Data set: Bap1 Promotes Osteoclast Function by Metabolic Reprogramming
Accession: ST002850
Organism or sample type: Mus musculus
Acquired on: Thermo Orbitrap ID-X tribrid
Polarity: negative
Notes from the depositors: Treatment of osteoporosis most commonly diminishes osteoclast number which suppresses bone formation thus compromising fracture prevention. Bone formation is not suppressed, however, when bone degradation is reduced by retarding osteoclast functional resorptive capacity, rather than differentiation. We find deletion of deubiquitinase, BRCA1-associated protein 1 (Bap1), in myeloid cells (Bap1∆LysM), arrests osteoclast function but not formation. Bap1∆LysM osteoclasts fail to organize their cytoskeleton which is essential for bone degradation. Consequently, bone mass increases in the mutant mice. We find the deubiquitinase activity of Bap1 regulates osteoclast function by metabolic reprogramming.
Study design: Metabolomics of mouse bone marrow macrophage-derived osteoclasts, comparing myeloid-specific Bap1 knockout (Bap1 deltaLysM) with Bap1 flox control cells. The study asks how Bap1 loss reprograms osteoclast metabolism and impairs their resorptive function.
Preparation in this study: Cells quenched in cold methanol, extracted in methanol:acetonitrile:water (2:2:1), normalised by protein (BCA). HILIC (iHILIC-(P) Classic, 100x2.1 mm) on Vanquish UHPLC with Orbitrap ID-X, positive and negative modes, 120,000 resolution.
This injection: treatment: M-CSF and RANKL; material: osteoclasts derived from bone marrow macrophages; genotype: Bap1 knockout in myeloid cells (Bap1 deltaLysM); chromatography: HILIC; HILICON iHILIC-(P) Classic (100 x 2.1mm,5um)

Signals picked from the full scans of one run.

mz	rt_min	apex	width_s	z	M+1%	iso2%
91.030	2.17	2.6e4	13	-	-	-
279.060	2.17	5.8e3	18	-	-	-
174.956	2.17	2.1e3	13	-	-	-
141.030	2.17	1.6e3	22	-	-	-
409.947	2.17	1.2e3	14	-	-	-
156.946	2.17	1.2e3	11	-	-	-
463.197	2.17	1.2e3	16	-	-	-
88.040	2.20	1.8e4	7	-	-	-
150.017	2.20	7.4e3	18	-	-	-
144.030	2.20	5.4e3	34	-	-	-
129.032	2.20	5.3e3	25	-	-	-
227.961	2.20	5.2e3	20	-	-	-
294.029	2.20	3.7e3	14	-	-	-
168.050	2.20	3.3e3	87	-	-	-
126.020	2.20	2.6e3	23	-	-	-
748.532	2.20	2.4e3	21	-	-	-
138.003	2.20	2.1e3	16	-	-	-
149.061	2.20	1.9e3	14	-	-	-
245.103	2.20	1.8e3	22	-	-	-
163.061	2.20	1.7e3	16	-	-	-
99.028	2.20	1.3e3	34	-	-	-
100.926	2.20	1.1e3	25	-	-	-
95.980	2.23	3.1e4	29	-	-	-
171.066	2.23	2.3e4	14	1	7	-
119.035	2.23	1.6e4	20	-	-	-
128.038	2.23	1.3e4	22	-	-	-
127.076	2.23	8.4e3	13	-	-	-
128.039	2.23	4.0e3	27	-	-	-
182.013	2.23	3.6e3	18	-	-	-
339.123	2.23	3.4e3	23	-	-	-
128.040	2.23	3.0e3	18	-	-	-
230.115	2.23	2.0e3	14	-	-	-
273.134	2.23	1.7e3	44	-	-	-
126.987	2.23	1.5e3	18	-	-	-
141.056	2.23	1.4e3	18	-	-	-
145.040	2.23	1.1e3	16	-	-	-
165.019	2.26	1.1e4	11	-	-	-
462.189	2.26	4.7e3	25	1	26	-
195.906	2.26	3.1e3	16	-	-	-
152.534	2.26	3.0e3	34	-	-	-
